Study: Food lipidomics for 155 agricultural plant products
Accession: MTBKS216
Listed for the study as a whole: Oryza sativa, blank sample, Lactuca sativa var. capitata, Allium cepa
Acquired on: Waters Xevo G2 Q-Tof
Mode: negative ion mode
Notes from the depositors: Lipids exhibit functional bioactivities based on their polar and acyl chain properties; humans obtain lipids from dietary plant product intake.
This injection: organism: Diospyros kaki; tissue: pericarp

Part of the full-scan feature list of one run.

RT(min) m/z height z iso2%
0.06 102.949 3.9e2 - -
0.06 261.899 2.4e2 - -
0.06 177.902 1.3e2 - -
0.07 223.846 2.5e2 - -
0.07 121.043 1.3e2 - -
0.08 132.870 3.4e2 - -
0.08 299.861 1.4e2 - -
0.08 109.044 4.2e2 - -
0.08 142.883 2.0e2 - -
0.08 341.050 1.7e2 - -
0.08 297.870 1.4e2 - -
0.09 252.998 1.3e2 - -
0.09 195.812 4.7e2 - -
0.09 160.844 3.5e2 - -
0.09 257.825 3.2e2 - -
0.09 206.979 1.9e2 - -
0.10 322.715 2.7e2 - -
0.10 341.912 1.5e2 - -
0.10 261.890 2.4e2 - -
0.10 123.056 1.3e2 - -
0.11 100.937 1.7e2 - -
0.11 136.866 1.4e2 - -
0.12 243.897 2.3e2 - -
0.12 106.040 2.1e2 - -
0.12 144.883 2.3e2 - -
0.13 257.823 3.4e2 - -
0.13 199.803 2.9e2 - -
0.14 320.714 2.6e2 - -
0.14 168.893 1.7e2 - -
0.14 255.824 3.6e2 - -
0.14 142.884 1.7e2 - -
0.15 178.979 4.0e2 - -
0.15 210.956 2.9e2 - -
0.15 168.885 1.8e2 - -
0.16 109.039 4.6e2 - -
0.16 134.867 2.4e2 - -
0.16 305.941 1.5e2 - -
0.16 195.817 2.7e2 - -
0.16 162.986 1.7e2 - -
0.16 136.862 1.4e2 - -
0.16 119.026 1.4e2 - -
0.16 125.872 2.4e2 - -
0.16 101.941 1.9e2 - -
0.16 263.891 1.9e2 - -
0.17 322.716 3.6e2 - -
0.17 243.901 1.1e2 - -
0.17 102.948 1.1e2 - -
0.17 195.812 5.1e2 - -
0.17 341.055 2.2e2 - -
0.17 318.725 1.1e2 - -
0.17 120.060 1.0e2 - -
0.18 257.818 3.1e2 - -
0.19 141.866 2.2e2 - -
0.19 197.810 3.7e2 - -
0.19 341.913 2.2e2 - -
0.19 206.970 2.5e2 - -
0.19 123.055 2.1e2 - -
0.19 134.034 1.6e2 - -
0.19 135.020 1.6e2 - -
0.20 109.042 3.6e2 - -
0.20 257.822 1.8e2 - -
0.21 163.853 1.6e2 - -
0.22 109.039 3.0e2 - -
0.23 206.976 4.9e2 - -
0.23 148.053 2.3e2 - -
0.25 291.076 5.1e2 - -
0.28 236.009 3.1e2 - -
0.31 609.155 3.0e2 - -
0.31 189.003 2.6e2 - -
0.31 616.105 2.3e2 - -
0.35 320.718 2.6e2 - -
0.35 537.151 1.7e2 - -
0.36 413.938 2.5e2 - -
0.36 106.041 2.2e2 - -
0.36 322.720 2.6e2 - -
0.37 144.881 1.9e2 - -
0.37 587.952 1.2e2 - -
0.37 132.869 3.4e2 - -
0.37 162.839 1.7e2 - -
0.38 433.080 2.8e2 - -
0.38 160.842 2.2e2 - -
0.38 865.199 1.3e2 - -
0.38 135.044 1.3e2 - -
0.40 295.045 1.9e2 - -
0.40 134.866 5.1e2 - -
0.40 197.892 2.5e2 - -
0.40 182.834 2.0e2 - -
0.40 136.860 1.8e2 - -
0.40 239.903 1.7e2 - -
0.40 153.902 1.6e2 - -
0.40 341.054 1.5e2 - -
0.41 180.899 4.3e2 - -
0.41 207.920 3.9e2 - -
0.41 159.885 2.4e2 - -
0.41 134.037 1.2e2 - -
0.42 307.854 1.5e2 - -
0.42 503.330 1.0e2 - -
0.42 104.926 1.0e2 - -
0.42 256.959 2.2e2 - -
0.42 320.716 1.8e2 - -
